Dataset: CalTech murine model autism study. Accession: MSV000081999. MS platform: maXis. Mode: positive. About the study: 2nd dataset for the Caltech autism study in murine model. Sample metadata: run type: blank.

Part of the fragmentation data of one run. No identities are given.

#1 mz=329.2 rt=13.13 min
135.1 (93), 137.1 (97), 162.9 (172), 166.7 (128), 175.0 (115), 201.0 (84), 212.9 (141), 213.1 (102), 219.9 (115), 222.9 (93), 229.9 (195), 230.9 (84), 233.9 (80), 242.9 (93), 242.9 (93), 245.9 (256), 246.9 (88), 252.9 (102), 256.9 (66), 258.9 (97), 259.9 (71), 262.9 (106), 263.9 (358), 265.9 (141), 280.9 (124), 281.9 (115), 283.1 (88), 286.9 (115), 287.0 (80), 287.9 (53), 288.9 (84), 305.0 (97), 305.9 (66), 326.0 (106), 329.1 (97), 329.2 (999)

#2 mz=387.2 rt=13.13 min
80.9 (43), 114.1 (67), 118.0 (70), 145.0 (94), 180.0 (55), 218.9 (79), 222.9 (73), 233.4 (46), 247.3 (43), 253.2 (113), 284.8 (122), 295.2 (82), 302.8 (94), 307.0 (61), 339.4 (58), 340.3 (55), 341.2 (222), 342.8 (43), 360.8 (34), 362.8 (64), 365.0 (52), 385.2 (128), 385.3 (384), 385.3 (134), 387.0 (52), 387.1 (85), 387.2 (999)

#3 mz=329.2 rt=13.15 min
119.0 (77), 135.1 (106), 159.0 (193), 162.0 (81), 162.9 (88), 180.9 (88), 212.9 (106), 223.1 (42), 230.9 (74), 240.9 (67), 245.9 (155), 248.9 (77), 251.9 (63), 253.9 (74), 258.9 (310), 262.9 (116), 263.9 (222), 265.9 (102), 269.0 (74), 279.9 (70), 281.9 (250), 286.3 (56), 286.9 (116), 287.0 (42), 290.8 (63), 293.7 (116), 304.9 (77), 305.9 (77), 327.3 (63), 327.4 (63), 329.2 (999), 329.2 (95), 329.2 (70)

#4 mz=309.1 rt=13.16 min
80.9 (199), 82.9 (179), 91.0 (273), 124.7 (75), 142.0 (75), 150.0 (119), 242.2 (55), 242.8 (99), 267.1 (104), 270.2 (129), 270.3 (293), 307.2 (164), 307.3 (124), 309.1 (999), 309.2 (89), 309.3 (85)

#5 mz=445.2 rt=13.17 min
108.0 (94), 141.0 (57), 143.0 (51), 180.0 (46), 184.1 (57), 215.1 (46), 219.0 (57), 219.1 (46), 233.2 (41), 250.9 (60), 303.2 (46), 306.9 (41), 313.8 (57), 327.8 (96), 331.1 (41), 337.2 (135), 339.2 (80), 341.2 (51), 348.7 (60), 361.2 (53), 377.9 (55), 384.0 (44), 385.3 (46), 387.8 (55), 393.0 (44), 399.2 (101), 400.2 (76), 403.2 (83), 405.2 (60), 426.3 (48), 442.3 (71), 443.2 (62), 443.3 (379), 445.2 (140), 445.2 (999), 445.3 (135)

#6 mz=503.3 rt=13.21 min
79.1 (56), 83.1 (61), 97.1 (74), 117.0 (47), 140.1 (52), 142.9 (45), 159.0 (47), 173.0 (54), 181.0 (63), 191.0 (47), 213.0 (40), 227.0 (49), 249.3 (54), 257.2 (43), 265.2 (61), 274.9 (61), 291.2 (43), 294.2 (45), 309.1 (40), 312.0 (49), 403.8 (49), 444.8 (45), 446.7 (58), 454.8 (47), 456.8 (79), 457.3 (83), 458.3 (45), 458.9 (72), 465.0 (56), 478.7 (43), 501.3 (105), 501.3 (90), 501.4 (115), 503.2 (204), 503.3 (999), 503.3 (88)

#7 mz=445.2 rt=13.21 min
80.9 (36), 81.1 (41), 123.1 (62), 133.0 (43), 136.0 (45), 137.0 (52), 141.0 (43), 143.0 (39), 144.0 (39), 157.1 (36), 162.9 (45), 181.0 (45), 191.0 (41), 193.0 (39), 195.0 (47), 201.0 (51), 203.0 (54), 214.9 (37), 216.9 (37), 225.2 (47), 242.8 (45), 253.1 (45), 276.1 (37), 277.1 (58), 282.8 (52), 302.8 (37), 341.2 (39), 399.2 (125), 400.3 (64), 405.2 (52), 443.3 (65), 443.3 (86), 443.3 (210), 445.2 (999), 445.3 (116), 445.4 (49)

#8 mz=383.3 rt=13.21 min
97.1 (88), 153.1 (72), 174.9 (91), 201.0 (61), 202.1 (75), 216.0 (50), 217.0 (52), 237.2 (69), 249.1 (66), 294.8 (55), 309.1 (52), 338.3 (116), 339.2 (88), 361.8 (58), 362.8 (69), 363.8 (52), 364.2 (69), 381.3 (36), 381.3 (221), 381.4 (50), 383.1 (97), 383.3 (999)

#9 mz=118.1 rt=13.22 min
117.0 (161), 117.1 (30), 117.9 (41), 118.0 (51), 118.0 (63), 118.1 (999)

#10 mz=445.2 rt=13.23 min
80.9 (47), 95.1 (43), 108.0 (52), 116.0 (66), 135.0 (82), 136.0 (37), 149.1 (45), 161.0 (66), 161.1 (49), 164.1 (60), 169.1 (41), 182.0 (49), 184.1 (47), 184.9 (41), 186.0 (35), 203.0 (51), 212.9 (58), 216.8 (37), 221.1 (56), 265.3 (72), 277.0 (35), 278.1 (43), 305.0 (41), 312.3 (43), 337.2 (52), 357.2 (43), 363.0 (56), 380.8 (43), 393.5 (43), 394.9 (47), 399.2 (161), 443.3 (134), 443.3 (327), 445.2 (126), 445.2 (999), 445.3 (140)

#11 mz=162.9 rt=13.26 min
82.1 (74), 92.5 (62), 96.0 (39), 108.0 (69), 117.0 (425), 118.0 (272), 118.0 (999), 119.0 (48), 119.9 (39), 120.0 (392), 120.1 (51), 122.0 (58), 124.1 (42), 127.0 (42), 128.0 (92), 130.1 (44), 132.2 (65), 133.0 (115), 134.0 (55), 135.0 (46), 135.0 (69), 136.0 (102), 136.0 (81), 136.1 (48), 137.0 (76), 140.1 (42), 145.9 (51), 146.0 (53), 161.1 (51), 162.9 (658), 163.0 (88), 163.0 (122), 163.1 (198), 163.1 (390), 163.1 (265), 163.1 (55)

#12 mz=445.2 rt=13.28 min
80.9 (224), 83.8 (87), 85.1 (108), 85.1 (124), 105.0 (116), 107.1 (95), 108.0 (249), 123.1 (83), 143.0 (87), 145.0 (104), 155.0 (116), 157.0 (124), 172.0 (83), 173.7 (145), 209.1 (112), 239.2 (83), 242.9 (91), 263.2 (91), 267.0 (87), 274.0 (104), 284.8 (100), 337.2 (83), 348.0 (87), 353.8 (83), 357.2 (141), 361.1 (95), 397.2 (87), 399.2 (120), 399.2 (394), 406.2 (91), 416.0 (108), 438.7 (83), 443.3 (460), 443.3 (684), 445.3 (999), 445.3 (187)

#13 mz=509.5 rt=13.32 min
82.9 (37), 98.6 (44), 123.1 (43), 133.1 (50), 136.0 (38), 159.0 (37), 176.1 (37), 190.9 (41), 193.0 (37), 214.0 (50), 225.2 (62), 226.2 (53), 235.9 (44), 243.3 (86), 253.3 (117), 254.2 (615), 255.3 (130), 271.3 (90), 272.3 (52), 281.3 (213), 282.3 (573), 283.2 (38), 283.3 (191), 299.3 (115), 310.3 (146), 342.8 (35), 366.3 (41), 370.6 (58), 460.9 (35), 502.1 (40), 507.3 (68), 507.3 (53), 509.3 (52), 509.4 (38), 509.4 (75), 509.5 (999)

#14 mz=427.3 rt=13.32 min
80.9 (63), 91.0 (103), 135.0 (87), 137.0 (40), 155.0 (50), 190.9 (71), 190.9 (55), 192.9 (42), 218.0 (69), 220.9 (66), 232.0 (37), 235.8 (76), 244.1 (97), 248.2 (63), 293.9 (55), 339.8 (50), 342.8 (34), 356.8 (40), 357.8 (50), 371.1 (66), 375.9 (50), 379.1 (61), 380.7 (69), 383.0 (45), 383.3 (50), 396.0 (69), 407.0 (82), 424.5 (61), 425.2 (82), 425.2 (58), 425.3 (45), 425.3 (87), 427.2 (84), 427.3 (999)

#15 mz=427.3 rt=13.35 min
91.0 (29), 117.0 (26), 117.1 (29), 123.1 (46), 125.0 (40), 149.0 (44), 161.5 (57), 190.9 (53), 191.9 (29), 193.0 (70), 208.9 (60), 247.0 (39), 256.3 (48), 302.5 (22), 302.8 (51), 310.8 (33), 311.1 (59), 329.8 (24), 338.8 (35), 339.1 (39), 361.8 (86), 378.8 (24), 379.2 (49), 379.3 (40), 381.1 (33), 388.9 (31), 425.2 (44), 425.3 (24), 425.5 (24), 427.2 (39), 427.3 (999)

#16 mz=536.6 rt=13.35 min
109.1 (27), 123.1 (31), 134.0 (30), 155.1 (26), 164.0 (23), 201.8 (21), 226.0 (21), 228.2 (21), 228.8 (21), 255.1 (28), 257.1 (23), 278.9 (25), 282.3 (103), 283.3 (31), 284.3 (109), 286.2 (37), 298.9 (36), 299.0 (22), 299.3 (58), 307.1 (33), 316.1 (23), 326.3 (24), 328.2 (34), 426.8 (28), 451.4 (23), 456.1 (33), 457.3 (61), 489.8 (80), 496.7 (24), 533.2 (24), 533.4 (22), 533.4 (24), 533.5 (26), 536.3 (25), 536.5 (32), 536.6 (999)

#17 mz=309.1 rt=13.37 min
80.9 (76), 91.0 (69), 97.1 (84), 141.0 (76), 169.0 (88), 209.1 (76), 219.1 (76), 249.0 (80), 249.1 (72), 256.1 (133), 280.8 (46), 293.2 (126), 294.1 (46), 306.0 (61), 309.1 (65), 309.1 (999), 309.3 (88)

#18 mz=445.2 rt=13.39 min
80.9 (70), 118.0 (65), 123.1 (47), 128.1 (62), 136.0 (50), 163.0 (50), 183.1 (42), 197.5 (30), 216.9 (62), 233.2 (60), 237.1 (67), 245.2 (57), 263.1 (57), 284.8 (60), 324.8 (50), 342.8 (50), 347.0 (42), 358.2 (87), 367.2 (40), 371.3 (77), 376.8 (37), 397.0 (77), 398.8 (47), 399.2 (72), 402.0 (55), 407.0 (65), 413.7 (70), 443.1 (55), 443.2 (40), 443.3 (194), 443.3 (439), 445.1 (45), 445.2 (999), 445.3 (142)

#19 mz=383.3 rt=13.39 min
81.1 (69), 87.0 (66), 89.1 (72), 118.0 (72), 136.0 (63), 149.1 (75), 169.9 (105), 195.1 (69), 200.0 (69), 203.1 (63), 277.1 (84), 278.1 (33), 321.3 (48), 338.3 (268), 339.3 (165), 341.2 (72), 341.8 (63), 376.0 (51), 381.2 (60), 381.3 (60), 381.3 (108), 383.3 (999)

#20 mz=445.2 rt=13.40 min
83.1 (43), 86.1 (61), 108.0 (100), 151.0 (43), 185.0 (52), 189.0 (37), 190.9 (43), 202.9 (52), 205.0 (80), 207.5 (35), 211.1 (54), 221.0 (54), 242.8 (48), 244.8 (41), 251.2 (39), 263.1 (30), 277.1 (52), 305.2 (41), 307.2 (50), 316.8 (46), 337.2 (63), 353.2 (32), 357.2 (35), 357.2 (48), 399.2 (32), 399.3 (106), 401.2 (41), 403.0 (50), 414.2 (41), 420.0 (54), 442.2 (39), 443.2 (54), 443.3 (93), 443.3 (299), 445.2 (999), 445.3 (184)

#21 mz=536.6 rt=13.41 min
120.0 (21), 128.6 (22), 145.0 (25), 203.0 (21), 206.9 (22), 215.2 (22), 242.1 (25), 265.3 (29), 281.3 (60), 282.3 (182), 283.3 (36), 284.3 (62), 285.3 (29), 299.3 (37), 300.3 (44), 309.8 (21), 318.7 (22), 326.8 (24), 338.2 (21), 343.6 (29), 349.9 (33), 363.2 (25), 381.8 (32), 382.8 (25), 426.8 (32), 457.3 (31), 457.7 (24), 489.8 (57), 492.0 (21), 499.3 (23), 503.4 (22), 533.3 (34), 534.4 (21), 534.6 (27), 536.3 (29), 536.6 (999)

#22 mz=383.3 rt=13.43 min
80.9 (79), 116.0 (83), 123.1 (98), 132.1 (79), 154.0 (68), 184.9 (83), 193.7 (98), 222.1 (83), 247.0 (98), 283.2 (79), 321.3 (79), 336.8 (75), 338.3 (75), 339.4 (180), 349.2 (90), 355.8 (68), 370.2 (60), 377.0 (158), 379.8 (41), 381.2 (86), 381.3 (128), 381.3 (64), 381.8 (71), 383.2 (86), 383.2 (68), 383.3 (999)

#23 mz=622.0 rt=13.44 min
81.0 (88), 87.0 (170), 99.0 (52), 145.1 (54), 184.0 (45), 190.9 (45), 191.0 (48), 200.0 (45), 200.1 (91), 206.6 (52), 254.9 (55), 257.5 (50), 258.1 (45), 258.2 (64), 269.8 (47), 287.2 (88), 287.7 (50), 295.9 (50), 315.2 (54), 334.5 (50), 345.2 (82), 351.9 (54), 352.0 (64), 423.3 (68), 436.0 (47), 481.3 (48), 490.3 (55), 568.4 (75), 573.4 (104), 619.2 (64), 619.4 (978), 619.4 (150), 620.4 (244), 621.9 (61), 622.0 (999), 622.4 (55)

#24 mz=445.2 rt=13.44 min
91.0 (42), 108.0 (47), 111.1 (47), 117.9 (46), 126.0 (66), 144.9 (53), 145.0 (33), 155.0 (38), 162.9 (40), 163.0 (33), 181.0 (40), 185.0 (29), 207.0 (31), 213.0 (37), 216.9 (40), 239.0 (44), 247.2 (33), 303.0 (33), 305.8 (35), 329.2 (49), 335.2 (31), 339.2 (33), 341.2 (31), 342.2 (37), 343.2 (35), 361.8 (37), 376.8 (38), 399.2 (122), 401.7 (29), 420.0 (44), 438.0 (35), 443.3 (53), 443.3 (411), 445.2 (33), 445.2 (999), 445.3 (106)

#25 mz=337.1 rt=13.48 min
85.1 (87), 121.1 (57), 123.1 (84), 153.1 (64), 167.1 (61), 167.9 (81), 170.2 (67), 171.0 (57), 193.1 (87), 193.1 (114), 193.1 (74), 196.1 (111), 197.7 (64), 198.9 (64), 208.9 (81), 210.8 (50), 212.2 (114), 315.1 (121), 320.3 (47), 325.2 (74), 335.1 (67), 335.2 (57), 335.2 (64), 337.0 (54), 337.1 (64), 337.1 (999), 337.2 (57), 337.2 (185), 337.3 (67)

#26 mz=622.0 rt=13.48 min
80.9 (48), 84.5 (48), 85.1 (66), 140.0 (65), 170.1 (49), 190.9 (95), 200.1 (53), 235.0 (51), 235.2 (63), 246.9 (76), 258.2 (68), 311.6 (42), 339.9 (65), 341.2 (44), 345.7 (54), 359.2 (56), 391.9 (54), 392.0 (44), 465.3 (68), 478.0 (87), 489.7 (48), 517.3 (42), 520.0 (44), 565.7 (66), 573.4 (93), 574.4 (73), 590.2 (49), 618.4 (48), 619.3 (76), 619.4 (999), 619.4 (90), 619.9 (59), 620.4 (370), 621.9 (105), 622.0 (197), 622.0 (797)

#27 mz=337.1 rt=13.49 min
83.1 (114), 95.0 (61), 175.0 (69), 190.9 (73), 212.9 (65), 273.8 (77), 282.0 (102), 290.0 (65), 290.9 (53), 312.0 (69), 317.1 (85), 323.2 (89), 332.5 (57), 335.2 (122), 335.2 (146), 337.0 (77), 337.1 (999), 337.2 (61), 337.3 (93)

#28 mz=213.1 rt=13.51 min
99.0 (50), 106.1 (38), 130.1 (170), 142.0 (82), 167.0 (70), 172.5 (103), 196.1 (67), 213.1 (50), 213.1 (999)

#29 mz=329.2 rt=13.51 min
80.9 (58), 99.0 (83), 119.0 (66), 135.0 (50), 163.1 (52), 191.0 (88), 194.9 (47), 223.9 (91), 235.9 (52), 244.1 (52), 246.0 (63), 257.9 (44), 258.9 (55), 259.9 (50), 261.9 (94), 262.9 (63), 263.9 (165), 271.9 (55), 281.6 (44), 281.9 (66), 281.9 (118), 282.3 (63), 282.9 (58), 283.5 (74), 283.8 (63), 283.9 (58), 284.2 (99), 286.9 (61), 287.0 (83), 287.9 (63), 302.2 (72), 302.8 (85), 327.1 (61), 327.2 (121), 329.1 (176), 329.2 (999)

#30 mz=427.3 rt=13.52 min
85.1 (41), 91.0 (69), 116.0 (31), 129.1 (50), 146.9 (45), 190.9 (81), 207.0 (34), 215.1 (57), 226.9 (38), 261.1 (60), 325.9 (36), 351.8 (43), 367.3 (38), 379.1 (19), 379.8 (24), 383.2 (34), 387.2 (40), 402.2 (29), 403.0 (45), 403.8 (45), 410.6 (52), 416.3 (28), 425.1 (41), 425.2 (57), 425.3 (72), 425.3 (46), 425.8 (28), 427.1 (31), 427.2 (107), 427.3 (999)

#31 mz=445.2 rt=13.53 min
80.9 (72), 82.9 (54), 116.0 (54), 133.0 (61), 153.5 (61), 180.1 (74), 183.0 (41), 184.1 (41), 185.0 (67), 187.0 (49), 190.9 (72), 218.9 (97), 284.8 (46), 308.3 (64), 311.6 (69), 320.0 (54), 325.2 (44), 354.7 (77), 371.2 (28), 381.7 (49), 390.2 (61), 397.0 (61), 399.2 (59), 400.7 (36), 423.0 (38), 426.0 (36), 443.2 (54), 443.2 (61), 443.3 (525), 445.2 (999), 445.3 (67), 445.4 (74)

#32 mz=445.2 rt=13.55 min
108.0 (80), 116.7 (29), 149.0 (45), 183.9 (47), 193.2 (52), 195.1 (56), 203.0 (31), 216.9 (35), 242.8 (31), 244.8 (45), 248.1 (54), 248.9 (41), 248.9 (85), 273.0 (33), 282.1 (54), 284.8 (64), 341.2 (43), 357.1 (37), 357.2 (64), 358.2 (62), 365.3 (54), 367.2 (27), 371.2 (43), 377.6 (62), 399.2 (107), 400.2 (35), 401.7 (31), 405.0 (52), 411.1 (54), 416.5 (45), 424.9 (70), 443.3 (78), 443.3 (215), 445.0 (31), 445.2 (41), 445.2 (999)

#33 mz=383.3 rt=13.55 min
87.0 (79), 117.0 (41), 120.9 (39), 133.0 (59), 142.0 (34), 190.9 (43), 198.2 (52), 213.1 (63), 216.9 (77), 219.6 (43), 283.1 (52), 310.2 (36), 321.3 (122), 335.0 (50), 338.3 (97), 339.3 (32), 341.2 (66), 358.9 (52), 360.2 (27), 362.1 (36), 381.2 (50), 381.2 (45), 383.0 (45), 383.1 (27), 383.1 (84), 383.2 (41), 383.2 (66), 383.3 (999)

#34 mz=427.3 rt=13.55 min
91.0 (96), 150.1 (72), 154.0 (44), 162.0 (48), 183.0 (57), 190.9 (46), 210.0 (37), 237.0 (63), 255.1 (28), 257.1 (89), 259.1 (31), 279.9 (50), 295.2 (31), 360.8 (61), 360.9 (41), 369.1 (52), 371.2 (44), 404.0 (28), 415.5 (61), 425.2 (37), 425.3 (92), 427.0 (41), 427.1 (55), 427.2 (76), 427.3 (129), 427.3 (999)

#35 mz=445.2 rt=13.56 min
80.9 (27), 108.0 (44), 146.9 (48), 151.0 (27), 160.0 (26), 187.0 (30), 189.0 (25), 194.0 (37), 198.0 (29), 218.9 (29), 226.1 (26), 239.1 (26), 245.9 (39), 265.3 (26), 277.1 (26), 291.0 (37), 331.2 (29), 339.2 (48), 341.2 (25), 357.2 (29), 367.2 (27), 378.9 (34), 380.8 (27), 398.7 (31), 398.9 (26), 399.2 (91), 411.2 (33), 413.1 (26), 425.4 (29), 443.0 (25), 443.3 (77), 443.3 (249), 444.9 (30), 445.2 (30), 445.2 (999), 445.3 (83)

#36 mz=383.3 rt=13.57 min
139.1 (82), 158.2 (78), 164.1 (140), 181.0 (119), 188.9 (90), 189.1 (58), 205.2 (103), 207.1 (119), 215.9 (127), 226.9 (107), 235.1 (107), 249.1 (90), 250.5 (164), 261.2 (103), 308.2 (86), 318.9 (70), 320.9 (90), 326.2 (82), 328.8 (70), 337.2 (123), 338.3 (99), 338.4 (148), 341.2 (82), 345.0 (86), 364.2 (45), 364.3 (99), 380.8 (82), 383.2 (95), 383.3 (999), 383.3 (144), 383.4 (82)

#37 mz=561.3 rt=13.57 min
91.0 (37), 117.1 (40), 157.1 (58), 184.9 (46), 217.6 (44), 224.8 (37), 226.8 (35), 227.1 (37), 237.0 (39), 282.3 (156), 283.1 (42), 299.3 (37), 309.3 (124), 310.3 (184), 314.8 (35), 327.3 (44), 384.0 (42), 387.3 (35), 392.9 (46), 412.8 (46), 412.8 (74), 471.2 (46), 479.8 (39), 515.2 (40), 515.3 (68), 516.3 (77), 520.0 (42), 532.0 (37), 558.4 (37), 559.2 (60), 559.3 (74), 559.4 (999), 559.5 (405), 561.3 (806), 561.5 (40), 561.5 (56)

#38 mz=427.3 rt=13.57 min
80.9 (40), 91.0 (143), 144.1 (40), 154.7 (41), 184.9 (36), 203.0 (31), 221.1 (35), 223.8 (62), 235.1 (29), 244.9 (38), 258.9 (47), 259.0 (36), 277.8 (38), 288.8 (40), 313.1 (43), 315.1 (26), 324.3 (48), 336.3 (31), 339.2 (45), 359.4 (22), 380.0 (55), 384.7 (40), 393.2 (29), 425.3 (88), 427.1 (41), 427.2 (72), 427.3 (999), 427.4 (33)

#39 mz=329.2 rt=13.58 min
82.9 (63), 118.0 (52), 159.0 (123), 162.9 (126), 177.7 (93), 180.9 (68), 184.9 (68), 188.9 (49), 194.9 (55), 196.9 (57), 203.1 (93), 205.0 (66), 210.9 (52), 212.9 (153), 230.9 (68), 232.9 (57), 234.9 (101), 237.9 (131), 247.9 (68), 248.9 (60), 255.9 (77), 257.9 (49), 262.9 (161), 263.9 (88), 263.9 (134), 265.9 (68), 279.9 (55), 281.9 (175), 282.8 (55), 283.2 (148), 286.9 (55), 287.2 (52), 304.9 (74), 306.0 (52), 329.0 (66), 329.2 (999)

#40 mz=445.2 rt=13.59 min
80.9 (73), 86.3 (55), 95.1 (111), 108.0 (111), 131.0 (52), 155.0 (99), 165.1 (61), 171.0 (82), 173.0 (64), 176.2 (105), 177.0 (93), 185.0 (111), 203.0 (70), 233.9 (58), 242.8 (61), 269.9 (64), 275.0 (67), 289.1 (79), 293.1 (58), 305.0 (93), 308.2 (102), 320.1 (82), 341.2 (52), 353.7 (58), 357.2 (76), 359.2 (73), 377.2 (55), 399.2 (137), 402.7 (61), 443.1 (114), 443.2 (84), 443.3 (87), 443.3 (306), 445.2 (61), 445.2 (999), 445.3 (117)
